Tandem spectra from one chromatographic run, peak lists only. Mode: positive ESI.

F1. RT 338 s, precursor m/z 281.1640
peak_mz	Relative intensity
57.0726	1
65.0422	1
121.0287	5
122.0310	4
123.0336	3
149.0226	54
150.0262	77
151.0282	100
205.0863	3
206.0891	8
207.0918	18
281.1638	21

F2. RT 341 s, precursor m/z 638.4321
peak_mz	Relative intensity
88.1134	17
223.0446	1
223.0535	1
243.1730	2
271.2076	2
279.1155	2
335.1785	5
397.0635	1
431.1916	1
433.1560	1
453.1252	7
509.1870	20
565.2471	14
621.3093	97
638.4289	100

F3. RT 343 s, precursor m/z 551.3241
peak_mz	Relative intensity
327.0760	12
327.0921	2
381.9374	2
383.1393	21
437.8044	1
439.2018	73
439.2328	2
495.2707	47
534.4420	2
551.3270	100

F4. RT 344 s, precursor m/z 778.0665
peak_mz	Relative intensity
146.9810	9
184.0739	3
573.4879	19
595.4689	75
719.4617	100
757.5580	3
776.0494	4

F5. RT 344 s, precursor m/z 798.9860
peak_mz	Relative intensity
125.0009	3
149.0197	7
149.0293	4
167.0339	7
184.0715	37
185.0701	4
391.2821	100
392.2952	13
476.3147	15
478.3397	6
496.3369	13
497.3369	6
497.3542	2
599.5071	2
613.5043	2
621.5026	9
778.5334	5
779.5518	2
780.5482	10
780.5925	2
780.6339	10
781.5450	17
781.5766	10

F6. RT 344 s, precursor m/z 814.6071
peak_mz	Relative intensity
184.0734	11
756.5534	100
814.6046	21

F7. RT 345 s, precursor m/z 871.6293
peak_mz	Relative intensity
88.0769	19
88.1127	81
184.0715	26
283.0188	10
327.2957	7
600.2797	5
610.5381	5
611.4873	21
611.5211	36
611.5865	7
756.5143	8
756.5483	100
756.5723	52
757.5391	8
757.5682	11
782.5278	6
811.4783	11
812.4657	52
813.5925	9
852.5570	6
868.8381	6

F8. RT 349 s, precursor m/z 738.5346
peak_mz	Relative intensity
184.0731	11
311.2597	3
597.4846	45
703.5710	7
704.5551	1
738.5241	100

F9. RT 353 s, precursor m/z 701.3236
peak_mz	Relative intensity
184.0745	100
415.3157	5
511.4374	10
549.4144	11
550.3842	26
641.1824	6
684.5062	53

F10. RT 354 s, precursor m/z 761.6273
peak_mz	Relative intensity
184.0726	21
576.5051	1
703.5754	100

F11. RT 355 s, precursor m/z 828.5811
peak_mz	Relative intensity
146.9810	4
623.5026	7
645.4844	88
769.4780	100
770.5598	5
825.9086	5

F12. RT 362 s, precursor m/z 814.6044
peak_mz	Relative intensity
184.0730	58
550.3323	3
603.5344	6
673.5223	13
756.5515	100

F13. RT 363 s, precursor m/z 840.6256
peak_mz	Relative intensity
184.0730	11
580.5400	2
627.5316	2
757.5554	1
782.5697	100

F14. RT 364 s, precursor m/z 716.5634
peak_mz	Relative intensity
184.0728	20
252.2726	1
264.2679	4
356.9939	1
506.4892	1
518.4902	5
520.5080	1
536.5037	6
554.5192	1
616.1730	1
681.4868	1
698.5610	14
716.5591	100

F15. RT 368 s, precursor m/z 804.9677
peak_mz	Relative intensity
124.9998	3
184.0733	100
185.0753	5
219.1727	2
414.2746	3
597.4862	8
599.5178	4
621.4853	31
622.4905	10
645.4849	5
663.5513	9
717.5873	11
721.4639	4
721.4990	5
745.4736	40
746.4800	10
759.5679	7
769.4911	9
770.4564	4
780.5478	25
781.5457	9
781.5791	9
782.5234	4
782.5536	15
782.5766	9
783.5706	33
783.6078	3
784.5636	22
784.6078	7
785.5976	8
786.5847	3
787.6144	4
802.0405	4

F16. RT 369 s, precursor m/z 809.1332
peak_mz	Relative intensity
86.0971	2
124.9998	5
184.0728	100
185.0758	40
186.0775	22
187.0803	2
805.9959	2
806.9961	5

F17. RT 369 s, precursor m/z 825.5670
peak_mz	Relative intensity
184.0737	14
367.1966	6
478.2580	5
478.3295	97
479.3304	6
491.2483	7
550.2668	7
550.3304	100
551.3182	7
623.5048	39
624.5098	7
640.2755	5
661.4286	14
661.9163	8
697.4208	32
697.9219	15
712.2792	11
785.4431	16
806.5688	58
807.5704	24
808.5652	4
808.5941	4
809.5590	5
809.5863	5

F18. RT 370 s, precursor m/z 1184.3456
peak_mz	Relative intensity
184.0737	6
597.5192	1
621.4819	3
622.4949	1
645.4815	2
717.5833	1
718.6223	1
719.5866	2
721.4504	1
745.4831	5
746.4788	2
754.5191	1
754.5500	1
755.5420	2
758.5660	19
759.5450	1
759.5815	3
769.4604	3
780.5441	38
781.5574	9
782.5613	30
783.5724	4
783.6057	1
803.9892	1
804.5534	59
805.5571	10
806.5684	28
807.5479	4
807.5765	1
807.6137	2
808.5648	2
826.0454	1
828.5510	44
829.5494	11
830.5470	2
1184.3357	100

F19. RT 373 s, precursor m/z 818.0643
peak_mz	Relative intensity
98.0962	1
184.0731	26
185.0775	4
186.0779	1
621.4735	1
621.4925	2
623.5039	11
628.5230	1
628.5572	1
629.5499	2
671.4958	2
717.6017	3
745.4860	2
758.5740	11
759.5745	100
760.5767	38
780.5519	3
780.5780	1
781.5557	2
782.5736	17
783.5692	9
784.5803	12
785.5739	4
786.5788	1
795.5065	2
804.5565	15
804.6030	2
807.5780	1

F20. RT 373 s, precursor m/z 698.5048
peak_mz	Relative intensity
119.0857	16
337.2652	2
413.3075	1
413.3214	2
547.3998	4
561.3730	2
681.3934	1
681.4692	100
681.5276	4
698.4976	39

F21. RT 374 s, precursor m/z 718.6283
peak_mz	Relative intensity
86.0975	1
124.9995	3
184.0727	100
185.0757	28
700.5822	8
716.3054	4

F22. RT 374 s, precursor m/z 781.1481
peak_mz	Relative intensity
146.9813	9
184.0726	34
185.0771	3
575.5018	11
576.5181	10
597.4852	38
598.4893	55
621.4868	12
721.4797	36
722.4808	97
745.4650	9
745.4998	6
758.5640	100
759.5716	10
760.5704	11
761.5768	13

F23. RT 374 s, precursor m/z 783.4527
peak_mz	Relative intensity
86.0974	4
124.9997	10
184.0724	100
184.8557	3
184.9615	6
185.0748	40
496.3389	4
497.3442	5
527.3326	2
781.0736	21

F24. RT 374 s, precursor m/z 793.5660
peak_mz	Relative intensity
184.0728	51
185.0786	6
194.0548	2
603.5350	3
604.5389	24
621.4852	15
622.4990	5
623.5182	2
624.5132	12
652.5360	2
745.4698	9
745.4939	5
746.4775	3
758.5603	2
776.5458	4
780.5653	3
781.5698	2
782.5706	100
783.5754	31
784.5854	5
785.5840	5
786.6104	2
791.0551	2

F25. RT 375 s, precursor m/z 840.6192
peak_mz	Relative intensity
184.0729	11
782.5712	100
840.6193	26

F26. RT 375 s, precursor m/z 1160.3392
peak_mz	Relative intensity
184.0722	8
597.4801	2
621.4697	3
621.5063	1
721.4741	6
722.4978	1
745.4830	2
758.5688	58
759.5725	9
780.5459	100
781.5189	2
781.5538	13
782.5759	31
783.5664	4
783.6008	2
804.5482	56
805.5579	5
1160.3406	30

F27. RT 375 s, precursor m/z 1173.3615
peak_mz	Relative intensity
146.9789	1
184.0716	13
597.4778	1
598.5063	2
621.4894	1
622.4874	1
721.4767	7
722.4393	2
722.4943	2
745.4774	5
745.5092	1
746.4698	2
746.4827	3
758.5467	9
758.5792	25
759.5740	23
760.5786	6
780.4892	1
780.5533	42
781.5386	17
781.5631	15
781.5899	7
782.5701	100
783.5696	43
784.5643	2
784.5909	3
804.5521	70
805.5599	70
806.5347	5
806.5686	16
807.5709	6
809.5649	2
830.5649	7
831.5930	1
1173.3479	68

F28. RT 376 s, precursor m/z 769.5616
peak_mz	Relative intensity
146.9822	1
184.0735	17
194.0569	1
502.3269	1
575.5060	3
576.5024	1
597.4854	10
721.4756	16
722.4832	2
758.5685	100
759.5674	20
760.5745	2
761.5751	2
762.5831	1
769.5635	28

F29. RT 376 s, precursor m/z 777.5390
peak_mz	Relative intensity
184.0733	2
362.1734	1
419.2544	1
476.3003	1
478.2509	1
478.3295	8
479.3371	1
490.3024	1
502.2467	1
502.3299	12
503.3255	1
518.2934	1
575.5052	6
576.5214	1
637.4136	1
649.4245	4
649.9263	1
664.2719	1
737.4420	2
758.5667	7
759.5894	1
775.0589	1
775.5521	1
775.6427	1
777.5425	100

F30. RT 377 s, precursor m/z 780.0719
peak_mz	Relative intensity
146.9822	6
184.0730	47
185.0761	6
575.5011	15
597.4847	53
721.4767	73
758.5677	78
759.5739	100
760.5773	51
778.0647	3

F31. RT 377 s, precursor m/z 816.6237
peak_mz	Relative intensity
184.0735	11
758.5699	100
816.6207	23

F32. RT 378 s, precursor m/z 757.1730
peak_mz	Relative intensity
184.0730	100
185.0741	16
186.0761	3
616.5350	6
755.5278	4

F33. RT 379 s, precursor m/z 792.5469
peak_mz	Relative intensity
184.0725	56
185.0757	3
194.0567	4
599.5027	3
603.5374	2
651.5290	7
758.5676	100
759.5723	83
760.5752	4
780.5577	3
782.5674	12
783.5717	10
784.5798	23
785.5876	11

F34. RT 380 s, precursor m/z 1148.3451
peak_mz	Relative intensity
184.0772	7
597.5109	2
721.4650	15
746.5450	4
746.5720	3
746.5872	3
758.5709	99
759.5328	4
759.5765	9
759.6068	2
778.0546	2
780.5537	100
781.5359	5
781.5481	4
781.5818	8
782.5985	3
784.6036	4
784.6412	2
806.5443	2
808.5455	4
808.5869	43
809.5916	8

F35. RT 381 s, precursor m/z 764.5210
peak_mz	Relative intensity
327.2888	1
340.2869	1
579.5351	74
623.5041	90
764.5296	100

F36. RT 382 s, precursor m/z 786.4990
peak_mz	Relative intensity
125.0000	5
184.0732	100
185.0762	54
186.0778	27
784.0807	14

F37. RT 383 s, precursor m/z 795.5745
peak_mz	Relative intensity
146.9815	1
184.0719	18
502.3325	1
600.5018	1
601.5220	2
602.5178	1
623.4993	11
624.5025	2
626.5275	2
747.4910	16
748.5056	4
758.5670	1
783.5746	1
784.5848	100
785.5835	25
786.5690	1
786.5989	1
795.5742	39

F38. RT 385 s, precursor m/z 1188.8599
peak_mz	Relative intensity
184.0724	13
185.0789	2
528.3464	1
623.4965	3
624.5073	1
624.5207	1
747.4855	6
748.4907	4
748.5285	1
749.4810	1
758.5515	1
780.5433	2
782.5639	3
784.5876	100
785.5875	82
786.5901	28
787.5992	6
790.5693	2
798.6027	1
806.5688	51
807.5717	75
808.5805	66
809.5153	1
809.5814	28
810.6105	2
812.5845	2
830.5607	2
831.5869	2
834.5930	2
1188.8638	68

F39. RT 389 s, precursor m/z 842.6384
peak_mz	Relative intensity
184.0736	10
784.5842	100
842.6369	21

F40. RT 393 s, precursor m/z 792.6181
peak_mz	Relative intensity
184.0735	30
651.5339	10
734.5701	100

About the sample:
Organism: Mus musculus
Treatment: control diet
Time: 16 weeks of age
Strain: C57BL/6
Material: plasma
Project: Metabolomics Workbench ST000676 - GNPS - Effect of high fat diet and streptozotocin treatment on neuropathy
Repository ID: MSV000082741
